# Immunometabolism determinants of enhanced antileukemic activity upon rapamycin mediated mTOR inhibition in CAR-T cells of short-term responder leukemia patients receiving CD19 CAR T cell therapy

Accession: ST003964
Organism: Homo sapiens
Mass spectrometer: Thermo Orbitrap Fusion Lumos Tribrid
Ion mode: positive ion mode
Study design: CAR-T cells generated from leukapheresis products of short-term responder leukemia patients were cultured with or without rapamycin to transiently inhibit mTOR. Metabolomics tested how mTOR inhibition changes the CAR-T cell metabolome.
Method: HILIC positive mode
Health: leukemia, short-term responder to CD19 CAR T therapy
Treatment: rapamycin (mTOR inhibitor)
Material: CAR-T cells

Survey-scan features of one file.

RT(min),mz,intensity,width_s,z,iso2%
15.31,137.079,1.3e5,6,-,-
15.31,182.140,1.3e5,3,-,-
15.31,199.155,1.2e5,3,-,-
15.31,143.118,1.2e5,3,-,-
15.31,186.124,1.2e5,3,-,-
15.31,197.176,1.2e5,4,-,-
15.31,120.056,1.1e5,6,-,-
15.31,182.129,1.1e5,3,-,-
15.31,209.140,1.1e5,4,-,-
15.31,76.076,1.1e5,20,-,-
15.31,161.092,1.1e5,4,-,-
15.31,178.134,1.1e5,13,-,-
15.32,194.140,7.5e5,5,1,-
15.32,192.124,7.4e5,5,-,-
15.32,157.108,6.5e5,4,-,-
15.32,155.093,5.6e5,5,-,-
15.32,86.084,5.4e5,5,-,-
15.32,167.093,4.8e5,5,-,-
15.32,179.129,4.4e5,5,-,-
15.32,178.109,4.4e5,5,-,-
15.32,84.044,4.4e5,5,-,-
15.32,180.124,4.3e5,5,-,-
15.32,196.156,4.1e5,4,-,-
15.32,124.083,3.7e5,4,-,-
15.32,81.070,3.2e5,13,-,-
15.32,190.109,2.9e5,5,-,-
15.32,208.156,2.8e5,5,-,-
15.32,152.082,2.6e5,3,-,-
15.32,204.124,2.4e5,5,-,-
15.32,198.135,2.3e5,4,-,-
15.32,197.140,2.2e5,3,-,-
15.32,182.092,1.9e5,6,-,-
15.32,160.108,1.9e5,4,-,-
15.32,193.108,1.9e5,4,-,-
15.32,185.103,1.8e5,5,-,-
15.32,157.145,1.7e5,3,-,-
15.32,176.093,1.6e5,4,-,-
15.32,166.134,1.6e5,5,-,-
15.32,222.135,1.6e5,3,-,-
15.32,218.140,1.6e5,5,-,-
